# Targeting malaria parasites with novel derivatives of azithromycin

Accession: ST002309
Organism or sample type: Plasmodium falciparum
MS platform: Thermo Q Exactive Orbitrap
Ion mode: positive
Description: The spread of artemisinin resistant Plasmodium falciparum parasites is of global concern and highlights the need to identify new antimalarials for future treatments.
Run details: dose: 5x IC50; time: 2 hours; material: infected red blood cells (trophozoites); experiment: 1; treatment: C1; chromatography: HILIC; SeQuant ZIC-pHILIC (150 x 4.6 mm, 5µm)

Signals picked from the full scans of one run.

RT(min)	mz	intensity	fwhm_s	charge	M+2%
16.54	546.736	4.5e4	22	-	-
16.54	914.577	4.1e4	12	-	-
16.54	952.533	3.4e4	7	-	-
16.54	414.814	3.0e4	11	-	-
16.54	704.647	2.7e4	8	-	-
16.54	644.712	2.6e4	17	-	-
16.54	530.763	2.6e4	11	-	-
16.56	212.129	3.2e4	4	-	-
16.56	212.068	2.7e4	15	-	-
16.57	276.155	8.8e4	14	-	-
16.57	702.652	4.1e4	32	-	-
16.57	453.257	2.8e4	6	-	-
16.59	110.071	6.1e4	53	-	-
16.59	85.064	4.3e4	332	-	-
16.59	464.767	3.1e4	4	-	-
16.59	224.100	3.1e4	10	-	-
16.59	173.128	2.9e4	12	-	-
16.59	236.180	2.6e4	14	-	-
16.59	243.038	2.6e4	7	-	-
16.61	800.627	4.3e4	19	-	-
16.61	816.603	4.1e4	10	-	-
16.64	413.790	7.1e4	8	-	-
16.64	491.300	6.1e4	53	1	-
16.64	251.164	4.6e4	17	-	-
16.64	386.095	3.7e4	13	-	-
16.64	265.886	2.9e4	13	-	-
16.64	300.706	2.8e4	12	-	-
16.64	157.074	2.6e4	53	-	-
16.65	312.827	6.4e4	41	-	-
16.65	151.032	3.1e4	9	-	-
16.67	446.762	1.5e5	39	-	-
16.67	186.016	3.4e4	15	-	-
16.67	756.579	2.5e4	9	-	-
16.69	348.140	8.3e4	16	-	-
16.69	486.716	3.0e4	8	-	-
16.70	605.019	7.1e4	14	-	-
16.70	582.694	6.8e4	30	-	-
16.70	405.009	6.0e4	11	-	-
16.70	642.973	4.2e4	13	-	-
16.70	682.669	2.6e4	18	-	-
16.70	163.075	2.5e4	16	-	-
16.72	584.089	1.5e5	15	1	-
16.72	341.193	3.0e4	16	-	-
16.74	718.625	4.5e4	9	-	-
16.75	138.920	4.7e4	5	-	-
16.75	257.152	3.7e4	9	-	-
16.75	464.517	2.9e4	15	-	-
16.75	584.690	2.7e4	16	-	-
16.75	265.131	2.5e4	14	-	-
16.75	430.888	2.5e4	9	-	-
16.77	222.152	5.6e4	36	-	-
16.77	242.090	4.3e4	14	-	-
16.77	838.583	3.6e4	14	-	-
16.77	219.134	3.4e4	6	-	-
16.77	599.401	2.9e4	5	-	-
16.77	622.645	2.8e4	8	-	-
16.79	204.134	1.6e5	19	-	-
16.79	468.743	6.3e4	47	-	-
16.79	566.718	5.7e4	42	-	-
16.79	604.676	4.4e4	9	-	-
16.79	506.698	3.0e4	15	-	-
16.79	252.805	3.0e4	6	-	-
16.79	740.605	3.0e4	9	-	-
16.79	760.579	2.9e4	21	-	-
16.79	548.698	2.6e4	8	-	-
16.80	430.787	9.8e4	72	-	-
16.80	854.556	3.5e4	17	-	-
16.82	348.786	9.4e4	33	-	-
16.82	250.808	8.3e4	43	-	-
16.82	484.717	6.2e4	32	-	-
16.82	214.850	5.5e4	45	-	-
16.82	620.649	4.6e4	21	-	-
16.82	738.621	4.1e4	13	-	-
16.82	642.629	3.0e4	11	-	-
16.82	840.571	2.5e4	6	-	-
16.84	332.811	6.4e4	64	-	-
16.84	312.808	2.8e4	24	-	-
16.85	350.783	2.8e4	20	-	-
16.85	340.804	2.7e4	18	-	-
16.87	359.237	1.3e5	60	1	-
16.87	94.930	9.4e4	52	-	-
16.87	717.465	4.0e4	8	-	-
16.87	212.129	3.9e4	10	-	-
16.89	340.294	3.6e4	10	-	-
16.89	279.686	2.5e4	8	-	-
16.90	364.065	4.7e4	10	-	-
16.90	183.065	4.3e4	6	-	-
16.90	386.740	4.2e4	19	-	-
16.92	191.066	3.5e4	7	-	-
16.92	277.731	2.7e4	5	-	-
16.94	177.055	2.9e4	17	-	-
16.94	272.233	2.9e4	8	-	-
16.94	838.582	2.7e4	6	-	-
16.95	746.089	3.0e4	9	-	-
16.97	373.548	4.9e4	11	-	-
16.97	212.078	3.5e4	11	-	-
16.97	351.751	3.0e4	13	-	-
16.97	221.117	2.8e4	8	-	-
16.99	782.035	5.0e4	11	-	-
16.99	337.172	2.6e4	6	-	-
17.00	146.165	1.7e5	79	-	-
17.00	252.048	8.0e4	42	-	-
17.00	622.034	6.8e4	11	-	-
17.00	123.055	4.7e4	23	-	-
17.00	243.144	3.6e4	12	-	-
17.00	698.543	3.0e4	10	-	-
17.00	334.150	2.6e4	6	-	-
17.00	262.152	2.5e4	9	-	-
17.02	232.140	1.8e5	19	-	-
17.02	340.328	6.1e4	7	-	-
17.02	359.739	5.0e4	19	-	-
17.02	227.213	4.5e4	14	-	-
17.02	212.056	2.7e4	11	-	-
17.02	227.145	2.6e4	10	-	-
17.02	227.130	2.5e4	5	-	-
17.04	176.875	1.6e5	48	-	-
17.04	298.993	1.5e5	14	-	-
17.04	225.016	5.0e4	11	-	-
17.04	434.925	4.1e4	9	-	-
17.04	205.086	3.0e4	6	-	-
17.04	265.180	2.8e4	12	-	-
17.04	427.094	2.6e4	14	-	-
17.05	261.037	7.9e4	14	-	-
17.05	203.053	4.9e4	12	-	-
17.05	837.053	4.0e4	9	-	-
17.07	278.063	1.2e5	15	-	-
17.07	336.949	6.7e4	11	-	-
17.07	472.881	5.3e4	5	-	-
17.07	290.145	4.0e4	11	-	-
17.07	302.565	4.0e4	6	-	-
17.07	218.111	3.3e4	11	-	-
17.07	300.706	2.7e4	9	-	-
17.09	251.054	7.3e4	30	-	-
17.09	277.103	5.8e4	11	-	-
17.09	243.026	5.3e4	12	-	-
17.09	194.033	5.0e4	12	-	-
17.09	128.071	4.3e4	20	-	-
17.09	265.886	3.7e4	5	-	-
17.09	319.114	2.7e4	9	-	-
17.11	143.154	3.1e4	9	-	-
17.11	283.019	2.9e4	8	-	-
17.12	340.338	5.6e4	4	-	-
17.12	227.219	4.1e4	4	-	-
17.12	227.139	3.7e4	5	-	-
17.12	453.239	3.4e4	6	-	-
17.12	212.062	3.0e4	5	-	-
17.14	340.315	3.7e4	14	-	-
17.14	585.244	3.1e4	9	-	-
17.14	347.228	3.0e4	17	-	-
17.14	385.184	2.8e4	10	-	-
17.15	233.042	3.5e4	22	-	-
17.17	88.076	2.8e4	8	-	-
17.17	435.332	2.7e4	6	-	-
17.19	178.873	3.9e4	19	-	-
17.19	370.766	3.2e4	5	-	-
17.21	506.696	3.5e4	6	-	-
17.21	338.064	3.2e4	9	-	-
17.21	212.130	2.9e4	6	-	-
17.22	235.118	2.7e4	15	-	-
17.26	160.901	8.9e4	63	-	-
17.26	412.111	4.3e4	13	-	-
17.26	604.675	3.3e4	7	-	-
17.26	550.745	3.2e4	12	-	-
17.26	313.143	2.5e4	51	-	-
17.27	588.699	2.5e4	9	-	-
17.29	289.162	6.7e4	16	-	-
17.29	432.765	2.7e4	10	-	-
17.29	290.800	2.5e4	26	-	-
17.31	294.855	1.4e5	90	-	-
17.31	422.036	4.3e4	21	-	-
17.31	216.868	2.5e4	12	-	-
17.34	134.045	1.2e5	12	-	-
17.34	326.280	2.9e4	8	-	-
17.34	199.033	2.7e4	6	-	-
17.34	159.040	2.7e4	8	-	-
17.36	227.219	2.8e4	9	-	-
17.37	664.696	2.7e4	24	-	-
17.39	234.834	4.9e4	38	-	-
17.39	452.768	3.8e4	12	-	-
17.39	296.853	2.5e4	13	-	-
17.39	142.123	2.5e4	12	-	-
17.41	196.878	1.4e5	69	-	-
17.41	413.791	4.8e4	29	2	-
17.41	305.098	4.5e4	12	-	-
17.41	177.091	3.0e4	9	-	-
17.41	442.965	2.6e4	16	-	-
17.42	316.836	3.8e4	9	-	-
17.42	453.238	3.4e4	22	-	-
17.44	340.179	4.7e4	17	-	-
17.44	340.081	3.7e4	5	-	-
17.44	227.130	3.1e4	15	-	-
17.46	340.191	5.4e4	23	-	-
17.46	392.830	4.2e4	37	-	-
17.46	227.138	3.6e4	26	-	-
17.46	340.804	3.2e4	18	-	-
17.46	212.061	3.1e4	26	-	-
17.46	343.053	2.7e4	8	-	-
17.47	209.069	5.1e4	21	-	-
17.49	265.886	2.9e4	30	-	-
17.49	673.096	2.8e4	9	-	-
